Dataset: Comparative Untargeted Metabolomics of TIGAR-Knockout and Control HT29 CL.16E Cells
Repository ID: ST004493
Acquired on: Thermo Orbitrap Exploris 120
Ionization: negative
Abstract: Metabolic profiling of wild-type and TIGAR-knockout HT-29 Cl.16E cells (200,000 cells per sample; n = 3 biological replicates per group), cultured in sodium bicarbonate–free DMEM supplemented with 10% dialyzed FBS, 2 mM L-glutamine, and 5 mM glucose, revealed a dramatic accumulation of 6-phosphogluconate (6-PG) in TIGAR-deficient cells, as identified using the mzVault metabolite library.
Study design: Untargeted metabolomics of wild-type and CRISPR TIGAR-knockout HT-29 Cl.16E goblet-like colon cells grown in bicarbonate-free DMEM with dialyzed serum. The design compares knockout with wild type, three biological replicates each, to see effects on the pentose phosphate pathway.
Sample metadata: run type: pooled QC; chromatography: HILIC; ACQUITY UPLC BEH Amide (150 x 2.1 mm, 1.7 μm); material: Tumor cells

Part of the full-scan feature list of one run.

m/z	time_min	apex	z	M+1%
620.0202	5.91	1.1e6	1	21
272.8832	5.91	6.7e5	-	-
96.9601	5.91	2.2e6	-	-
309.5065	5.91	1.2e6	-	-
840.0450	5.91	1.1e6	1	24
312.8911	5.91	9.1e5	-	-
195.9058	5.91	5.9e5	-	-
495.9564	5.91	4.8e5	-	-
154.9753	5.92	2.1e6	-	-
489.9934	5.92	1.1e6	1	15
334.1257	5.92	1.0e6	1	19
214.9418	5.92	8.2e5	-	-
179.0561	5.92	2.7e6	-	-
134.0472	5.92	2.0e6	-	-
349.0535	5.92	4.7e5	-	-
88.0404	5.93	1.3e6	-	-
136.9645	5.93	1.2e6	-	-
280.1039	5.93	6.2e5	-	-
89.0244	5.95	8.6e5	-	-
198.0327	5.96	1.6e6	-	-
333.0287	5.96	1.2e6	2	26
427.0255	5.96	8.8e5	-	-
90.9713	5.96	8.3e5	-	-
731.1052	5.96	6.3e5	-	-
598.5101	5.96	5.7e5	2	52
202.0788	5.97	2.5e6	1	17
306.0766	5.97	2.5e6	1	13
580.5426	5.97	8.7e5	-	-
203.0866	5.97	7.8e5	-	-
334.0261	5.97	6.6e5	2	32
587.0254	5.97	4.7e5	2	74
667.0644	5.97	5.3e6	1	54
633.1270	5.97	4.0e6	1	22
304.0610	5.97	3.7e6	-	-
306.0666	5.97	2.9e6	2	25
709.1216	5.97	2.4e6	1	23
263.9764	5.97	2.4e6	-	-
338.0488	5.97	1.8e6	1	14
875.6276	5.97	1.6e6	2	80
618.5396	5.97	1.3e6	2	52
272.0888	5.97	3.4e6	1	14
164.9550	5.97	2.6e6	-	-
577.5401	5.97	1.6e6	2	37
597.5110	5.97	6.4e5	2	104
588.5259	5.97	5.5e5	2	43
585.0281	5.97	5.2e5	-	-
924.6159	5.97	5.2e5	2	65
649.0908	5.98	1.4e6	-	-
88.0404	5.98	1.3e6	-	-
864.6426	5.98	8.7e5	2	62
128.0353	5.98	8.0e5	-	-
254.0783	5.98	6.6e5	-	-
581.0439	5.98	5.5e5	2	56
410.9135	5.98	2.1e6	1	13
823.0493	5.98	1.8e6	2	63
571.0514	5.98	1.2e6	2	35
834.0346	5.98	8.4e5	2	76
296.0635	5.98	7.5e5	-	-
280.9494	5.98	6.7e5	-	-
392.9029	5.99	3.9e6	1	17
561.9460	5.99	6.7e5	-	-
516.9731	5.99	5.3e6	2	40
570.9638	5.99	3.7e6	1	24
545.9684	5.99	2.9e6	1	23
264.4740	5.99	2.5e6	-	-
284.9782	5.99	2.2e6	2	22
528.4582	5.99	1.6e6	-	-
626.9366	5.99	1.0e6	-	-
562.9061	5.99	1.0e6	1	17
641.9115	5.99	6.7e5	-	-
586.9411	5.99	4.9e5	-	-
558.9111	6.00	8.8e5	-	-
781.4558	6.00	5.5e5	2	84
278.9519	6.00	5.3e5	-	-
112.9611	6.00	1.7e6	-	-
179.0561	6.00	1.3e6	-	-
535.9461	6.00	7.7e5	-	-
576.9458	6.00	7.3e5	2	66
312.4638	6.00	7.3e5	-	-
625.9344	6.01	4.0e6	-	-
543.9348	6.01	2.3e6	-	-
174.9469	6.01	1.7e6	-	-
573.9633	6.01	6.7e5	-	-
524.9617	6.01	6.3e5	-	-
723.9114	6.01	5.6e5	-	-
565.9549	6.01	4.7e5	-	-
549.9398	6.01	1.4e6	1	24
627.9318	6.01	5.2e5	-	-
88.0404	6.02	1.1e6	-	-
647.9163	6.02	6.9e5	1	25
194.9058	6.03	4.1e6	-	-
174.9469	6.03	3.1e6	-	-
194.9465	6.03	7.1e5	-	-
314.8801	6.03	1.5e6	-	-
374.8463	6.03	7.2e5	1	18
234.9137	6.04	3.7e6	-	-
236.9027	6.04	2.9e6	-	-
164.9550	6.04	2.5e6	-	-
254.9133	6.04	2.2e6	-	-
196.8948	6.04	1.9e6	-	-
176.9359	6.04	1.5e6	-	-
296.8695	6.04	1.3e6	-	-
312.8911	6.04	1.1e6	-	-
252.9243	6.04	9.7e5	-	-
274.8723	6.04	9.2e5	-	-
294.8805	6.04	8.8e5	-	-
116.9286	6.04	7.3e5	-	-
272.8832	6.04	6.5e5	-	-
232.9524	6.04	6.3e5	-	-
195.9058	6.04	5.9e5	-	-
339.1994	6.04	4.8e5	1	31
136.9645	6.04	1.2e6	-	-
214.9419	6.04	1.2e6	-	-
172.9579	6.04	8.4e5	-	-
606.0744	6.04	6.8e5	-	-
579.0270	6.04	4.9e5	-	-
354.0607	6.05	5.0e5	-	-
112.9611	6.05	1.6e6	-	-
225.0646	6.06	2.6e6	-	-
711.0235	6.06	2.5e6	1	28
689.0545	6.06	2.4e6	1	19
134.0472	6.06	2.3e6	-	-
794.2108	6.06	5.1e5	1	33
122.9854	6.07	2.6e6	-	-
646.1678	6.07	3.4e6	1	15
445.0908	6.07	3.0e6	-	-
549.1946	6.07	2.1e6	-	-
463.1014	6.07	2.0e6	1	13
133.0143	6.07	1.7e6	-	-
95.9618	6.07	1.4e6	-	-
894.0890	6.07	7.7e5	1	36
321.0875	6.07	5.4e5	-	-
115.0037	6.07	5.2e5	-	-
167.0352	6.07	5.0e5	-	-
122.9853	6.08	3.5e6	-	-
461.1125	6.08	1.0e6	-	-
146.0459	6.08	8.2e5	-	-
872.1205	6.08	8.1e5	1	25
132.0303	6.08	8.0e5	-	-
302.0831	6.08	7.1e5	-	-
489.1172	6.08	7.0e5	-	-
98.9738	6.08	6.5e5	-	-
214.0486	6.08	6.1e5	-	-
570.1727	6.08	6.0e5	1	27
218.0354	6.08	4.9e5	-	-
225.0646	6.08	4.7e6	1	6
591.1968	6.08	2.6e6	1	18
914.3228	6.08	1.5e6	1	29
228.0643	6.08	1.5e6	-	-
829.2337	6.08	1.4e6	1	27
278.0467	6.08	1.2e6	-	-
774.2628	6.08	9.4e5	1	31
123.9931	6.08	7.8e5	-	-
1012.2990	6.08	5.9e5	1	24
242.9441	6.08	5.0e5	-	-
731.2570	6.09	5.2e6	1	25
306.0516	6.09	2.4e6	1	7
594.1963	6.09	4.7e5	-	-
122.9853	6.09	3.1e6	-	-
365.1243	6.09	2.0e6	1	12
427.1249	6.09	1.5e6	1	13
644.1788	6.09	8.6e5	-	-
152.0118	6.09	6.1e5	-	-
485.1490	6.09	4.9e5	-	-
827.2449	6.09	4.8e5	-	-
387.1169	6.10	2.5e6	1	14
449.1069	6.10	5.4e5	-	-
472.9767	6.11	2.2e6	1	10
678.0121	6.11	7.1e5	1	28
656.0431	6.11	6.2e5	1	25
134.0472	6.11	1.5e6	-	-
521.9834	6.11	6.5e5	-	-
871.0621	6.11	1.2e6	1	36
687.9964	6.12	4.1e6	-	-
849.0931	6.12	1.5e6	1	21
410.9135	6.12	8.8e5	-	-
666.0274	6.12	3.6e6	-	-
111.0200	6.12	2.6e6	-	-
494.9461	6.12	1.3e6	1	19
393.0101	6.12	5.8e5	-	-
392.9029	6.13	2.1e6	-	-
251.9617	6.13	4.0e6	2	24
688.9987	6.13	1.0e6	1	62
402.9945	6.14	3.8e6	-	-
273.4646	6.14	7.3e5	-	-
547.9364	6.14	5.5e5	-	-
522.9412	6.14	1.1e6	-	-
493.9457	6.14	7.6e5	2	33
252.9604	6.14	6.8e5	-	-
667.0310	6.14	6.7e5	-	-
520.9078	6.15	6.8e5	-	-
618.0970	6.15	6.6e5	-	-
134.0472	6.15	1.6e6	-	-
90.9713	6.15	5.7e5	-	-
112.9611	6.16	1.7e6	-	-
726.0344	6.16	5.7e5	1	26
134.0472	6.16	1.7e6	-	-
502.9887	6.17	2.2e6	1	13
520.9994	6.17	1.4e6	1	13
525.9422	6.17	1.0e6	-	-
602.9075	6.17	5.8e5	-	-
504.9426	6.17	5.2e5	-	-
503.9727	6.18	2.5e6	-	-
542.9689	6.18	1.4e6	-	-
524.9582	6.18	8.1e5	1	21
164.9550	6.19	2.5e6	-	-
134.0472	6.19	1.5e6	-	-
354.0607	6.19	5.6e5	-	-
176.9359	6.20	1.1e6	-	-
183.9675	6.21	1.5e6	1	12
372.9603	6.22	1.1e6	-	-
154.9474	6.22	1.1e6	-	-
173.0092	6.22	1.5e6	-	-
198.0327	6.22	1.2e6	-	-
174.9469	6.23	5.1e6	-	-
96.9601	6.23	1.4e6	-	-
95.9802	6.23	1.2e6	-	-
112.9611	6.24	1.9e6	-	-
154.9474	6.24	1.3e6	-	-
146.0459	6.24	5.2e5	-	-
443.1404	6.25	1.1e6	1	19
425.1297	6.25	5.1e5	1	20
320.8823	6.25	5.9e5	-	-
606.0744	6.25	4.8e5	1	24
236.9027	6.26	2.9e6	-	-
298.9129	6.26	2.6e6	-	-
254.9133	6.26	2.3e6	-	-
196.8949	6.26	2.0e6	-	-
479.9614	6.26	2.0e6	1	10
96.9601	6.26	1.7e6	-	-
176.9359	6.26	1.4e6	-	-
296.8695	6.26	1.3e6	-	-
296.8822	6.26	6.8e5	1	11
256.9023	6.26	5.6e5	-	-
138.9802	6.26	5.2e5	-	-
87.0087	6.26	9.8e5	-	-
519.9417	6.27	1.1e6	1	16
502.9151	6.27	6.1e5	1	20
480.9455	6.27	1.7e6	1	11
497.9720	6.27	1.2e6	1	13
501.9310	6.27	9.2e5	1	24
498.9561	6.27	5.6e5	-	-
313.0443	6.27	4.8e5	-	-
164.9550	6.28	2.6e6	-	-
609.0816	6.28	8.8e5	1	25
314.8802	6.28	1.9e6	-	-
251.4697	6.28	1.2e6	2	17
374.8464	6.28	1.0e6	1	15
174.9469	6.29	5.9e6	-	-
503.9468	6.29	1.2e6	1	18
481.9771	6.29	4.5e6	1	9
274.8723	6.29	1.5e6	-	-
154.9474	6.29	1.4e6	-	-
306.0402	6.29	8.0e5	-	-
232.9524	6.29	1.3e6	-	-
164.9550	6.31	2.5e6	-	-
116.9285	6.31	1.4e6	-	-
136.9645	6.32	4.4e6	-	-
133.0143	6.32	9.2e5	-	-
116.9285	6.33	1.6e6	-	-
192.9114	6.33	6.2e5	-	-
176.9359	6.33	1.2e6	-	-
135.9451	6.33	8.0e5	-	-
154.9751	6.33	2.2e6	-	-
136.9645	6.34	5.7e6	-	-
214.9419	6.34	1.6e6	-	-
294.9349	6.34	5.5e5	-	-
95.9802	6.34	1.2e6	-	-
112.9611	6.35	1.8e6	-	-
136.9646	6.35	5.5e6	1	3
310.9298	6.35	8.4e5	-	-
166.9751	6.35	4.8e5	-	-
330.9017	6.36	1.1e6	-	-
339.1993	6.36	9.6e5	1	25
216.9575	6.36	6.4e5	-	-
198.9833	6.36	4.7e5	-	-
164.9550	6.37	2.5e6	-	-
198.0327	6.37	1.2e6	-	-
182.9674	6.37	5.9e5	-	-
172.9579	6.38	2.0e6	-	-
116.9286	6.38	1.8e6	-	-
325.1844	6.38	8.0e5	-	-
198.9833	6.38	5.2e5	-	-
135.9451	6.40	9.4e5	-	-
478.9774	6.42	4.7e5	-	-
312.8911	6.42	4.2e6	-	-
252.9243	6.42	3.3e6	-	-
294.8805	6.42	2.8e6	-	-
235.9133	6.42	1.4e6	-	-
176.9359	6.42	1.1e6	-	-
236.9105	6.42	9.4e5	-	-
295.8801	6.42	5.7e5	-	-
336.9276	6.42	5.4e5	-	-
390.8679	6.43	9.2e5	-	-
313.8907	6.43	7.2e5	-	-
95.9802	6.43	1.2e6	-	-
116.9285	6.44	1.6e6	-	-
176.9359	6.46	7.2e5	-	-
172.9579	6.47	2.3e6	-	-
116.9286	6.47	1.8e6	-	-
173.0092	6.47	1.4e6	-	-
372.8573	6.48	1.4e6	1	22
338.9882	6.48	1.1e6	-	-
192.9114	6.48	7.4e5	-	-
88.9880	6.48	5.4e5	-	-
183.9675	6.48	1.6e6	1	8
74.0247	6.48	5.1e5	-	-
95.9802	6.49	1.3e6	-	-
164.9550	6.50	2.6e6	-	-
172.9579	6.51	2.9e6	-	-
133.0143	6.52	1.1e6	-	-
88.0404	6.52	7.5e5	-	-
116.9285	6.53	2.1e6	-	-
258.9501	6.53	1.3e6	-	-
95.9801	6.53	1.2e6	-	-
89.0244	6.54	7.7e5	-	-
182.9674	6.55	5.8e5	-	-
172.9579	6.55	3.1e6	-	-
198.0327	6.55	1.1e6	-	-
164.9550	6.57	2.6e6	-	-
112.9611	6.57	1.8e6	-	-
214.9419	6.57	5.6e5	-	-
111.0088	6.57	5.7e6	-	-
95.9802	6.57	1.3e6	-	-
192.9114	6.59	7.6e5	-	-
154.9751	6.60	1.0e6	-	-
172.9579	6.61	3.4e6	-	-
196.9943	6.61	1.4e6	-	-
195.9058	6.61	2.1e6	-	-
176.8953	6.61	6.8e5	-	-
116.9286	6.61	2.3e6	-	-
154.9751	6.62	9.7e5	-	-
198.0327	6.62	1.1e6	-	-
196.8949	6.62	9.8e5	-	-
192.9113	6.63	7.9e5	-	-
95.9802	6.63	1.4e6	-	-
154.9474	6.64	3.9e6	-	-
164.9550	6.64	2.8e6	-	-
183.9675	6.64	1.4e6	1	10
96.9696	6.65	6.0e6	-	-
192.9113	6.65	7.0e5	-	-
96.9696	6.67	5.7e6	-	-
179.0561	6.69	6.8e5	-	-
154.9474	6.69	5.0e6	-	-
196.9943	6.69	1.6e6	-	-
198.0327	6.69	1.3e6	-	-
146.0459	6.69	5.7e5	-	-
172.9579	6.70	4.6e6	-	-
74.0247	6.70	4.6e5	-	-
155.9469	6.70	5.5e5	-	-
78.9590	6.71	5.3e6	-	-
164.9550	6.71	2.5e6	-	-
605.1937	6.71	9.4e5	1	25
111.0088	6.71	4.7e6	-	-
112.9611	6.72	1.7e6	-	-
183.9675	6.72	1.4e6	1	9
174.9469	6.73	5.6e6	-	-
96.9696	6.73	5.5e6	-	-
154.9751	6.73	6.6e5	-	-
164.9550	6.73	2.7e6	-	-
116.9286	6.74	2.6e6	-	-
134.0472	6.74	8.6e5	-	-
133.0143	6.74	1.2e6	-	-
179.0561	6.74	7.1e5	-	-
196.9943	6.75	1.7e6	-	-
208.9346	6.75	6.1e5	-	-
165.0193	6.75	4.7e5	-	-
192.9114	6.76	8.2e5	-	-
89.0244	6.76	7.1e5	-	-
111.0088	6.77	4.0e6	-	-
135.9451	6.77	7.2e5	-	-
154.9474	6.78	5.8e6	-	-
196.9943	6.79	1.9e6	-	-
174.9469	6.79	4.1e6	-	-
164.9550	6.79	2.7e6	-	-
116.9286	6.79	2.4e6	-	-
96.9696	6.80	4.7e6	-	-
112.9611	6.81	1.6e6	-	-
78.9590	6.81	4.3e6	-	-
174.9469	6.81	3.8e6	-	-
164.9550	6.81	2.8e6	-	-
178.9837	6.82	6.2e5	-	-
133.0143	6.83	9.2e5	-	-
77.9696	6.83	6.4e5	-	-
178.9837	6.85	1.0e6	-	-
154.0622	6.87	2.2e6	-	-
198.0327	6.87	1.2e6	-	-
116.9286	6.88	2.2e6	-	-
294.8805	6.88	7.3e5	-	-
153.0670	6.89	1.5e6	1	7
173.0091	6.89	5.2e5	-	-
154.0622	6.90	2.4e6	-	-
112.9611	6.90	1.7e6	-	-
156.9442	6.91	6.3e5	-	-
77.9696	6.91	6.0e5	-	-
112.9611	6.92	1.6e6	1	4
89.0244	6.92	7.4e5	-	-
198.0327	6.93	9.9e5	-	-
173.9575	6.93	9.2e5	-	-
192.9113	6.93	6.7e5	-	-
